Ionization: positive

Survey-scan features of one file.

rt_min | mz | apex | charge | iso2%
0.72 | 213.920 | 1.8e2 | - | -
0.72 | 128.024 | 1.3e2 | - | -
0.72 | 268.953 | 1.2e2 | - | -
0.72 | 214.922 | 7.6e1 | - | -
0.72 | 255.951 | 6.7e1 | - | -
0.73 | 140.966 | 2.3e2 | - | -
0.73 | 141.966 | 6.6e1 | - | -
0.77 | 526.765 | 4.0e2 | - | -
0.77 | 778.652 | 1.5e2 | - | -
0.77 | 946.575 | 1.4e2 | - | -
0.77 | 1032.532 | 1.2e2 | - | -
0.77 | 1200.461 | 9.4e1 | - | -
0.78 | 274.881 | 2.8e2 | - | -
0.78 | 442.803 | 2.8e2 | - | -
0.78 | 626.702 | 2.0e2 | - | -
0.78 | 528.764 | 1.9e2 | - | -
0.78 | 546.739 | 1.5e2 | - | -
0.78 | 694.690 | 1.4e2 | - | -
0.78 | 880.588 | 1.2e2 | - | -
0.78 | 878.592 | 1.2e2 | - | -
0.78 | 862.614 | 1.2e2 | - | -
0.78 | 948.573 | 9.5e1 | - | -
0.78 | 966.551 | 7.9e1 | - | -
0.78 | 510.794 | 7.4e1 | - | -
0.78 | 1198.459 | 6.5e1 | - | -
0.79 | 290.850 | 3.1e3 | - | -
0.79 | 206.885 | 1.8e3 | - | -
0.79 | 542.736 | 1.3e3 | - | -
0.79 | 122.926 | 1.0e3 | - | -
0.79 | 292.853 | 1.0e3 | - | -
0.79 | 458.774 | 1.0e3 | - | -
0.79 | 544.737 | 6.5e2 | - | -
0.79 | 208.890 | 6.0e2 | - | -
0.79 | 460.775 | 4.7e2 | - | -
0.79 | 716.625 | 2.3e2 | - | -
0.79 | 374.815 | 2.1e2 | - | -
0.79 | 794.630 | 1.7e2 | - | -
0.79 | 291.859 | 1.5e2 | - | -
0.79 | 796.627 | 1.5e2 | - | -
0.79 | 884.550 | 1.5e2 | - | -
0.79 | 610.728 | 1.3e2 | - | -
0.79 | 1048.508 | 1.2e2 | - | -
0.79 | 712.664 | 1.2e2 | - | -
0.79 | 886.553 | 1.1e2 | - | -
0.79 | 444.801 | 1.1e2 | - | -
0.79 | 700.647 | 1.1e2 | - | -
0.79 | 462.776 | 1.1e2 | - | -
0.79 | 358.847 | 9.7e1 | - | -
0.79 | 702.648 | 9.6e1 | - | -
0.79 | 1132.482 | 9.5e1 | - | -
0.79 | 376.815 | 8.4e1 | - | -
0.79 | 466.732 | 7.7e1 | - | -
0.79 | 997.540 | 6.0e1 | - | -
0.79 | 1384.352 | 5.7e1 | - | -
0.80 | 380.773 | 2.4e2 | - | -
0.80 | 124.928 | 2.1e2 | - | -
0.80 | 628.701 | 1.2e2 | - | -
0.80 | 1054.479 | 8.1e1 | - | -
0.80 | 1302.392 | 5.9e1 | - | -
0.80 | 448.765 | 8.8e1 | - | -
0.81 | 212.854 | 4.8e2 | - | -
0.82 | 185.039 | 4.6e2 | - | -
0.83 | 184.080 | 1.5e2 | - | -
0.83 | 105.115 | 7.9e1 | - | -
0.83 | 296.075 | 6.1e1 | - | -
0.84 | 258.117 | 1.8e2 | - | -
0.84 | 305.144 | 1.2e2 | - | -
0.85 | 130.052 | 4.2e2 | - | -
0.85 | 186.023 | 8.4e1 | - | -
0.85 | 148.062 | 6.0e2 | 1 | -
0.85 | 104.073 | 1.5e2 | - | -
0.85 | 102.058 | 1.2e2 | - | -
0.86 | 147.080 | 2.6e2 | - | -
0.86 | 215.023 | 1.0e2 | - | -
0.87 | 219.033 | 1.7e2 | 1 | -
0.89 | 455.123 | 4.9e2 | 1 | 12
0.90 | 138.056 | 3.9e2 | 1 | -
0.91 | 293.068 | 6.0e2 | - | -
0.92 | 116.072 | 3.1e2 | - | -
0.94 | 543.138 | 8.0e2 | 1 | 12
0.94 | 325.119 | 6.4e2 | 1 | -
0.94 | 335.069 | 3.9e2 | - | -
0.94 | 343.131 | 3.6e2 | - | -
0.94 | 127.042 | 2.9e2 | 1 | -
0.94 | 705.193 | 2.1e2 | - | -
0.94 | 145.054 | 2.1e2 | - | -
0.94 | 361.143 | 1.3e2 | - | -
0.94 | 523.198 | 1.3e2 | - | -
0.94 | 163.066 | 1.3e2 | - | -
0.94 | 123.060 | 1.3e2 | - | -
0.94 | 885.269 | 6.6e1 | - | -
0.94 | 271.088 | 6.2e1 | - | -
0.95 | 383.086 | 4.9e2 | 1 | -
0.95 | 276.125 | 3.7e2 | - | -
0.95 | 365.111 | 3.0e2 | - | -
0.95 | 783.232 | 1.4e2 | - | -
0.95 | 277.117 | 1.3e2 | - | -
0.95 | 349.083 | 1.2e2 | - | -
0.95 | 541.144 | 8.7e1 | 2 | -
0.95 | 883.263 | 6.9e1 | - | -
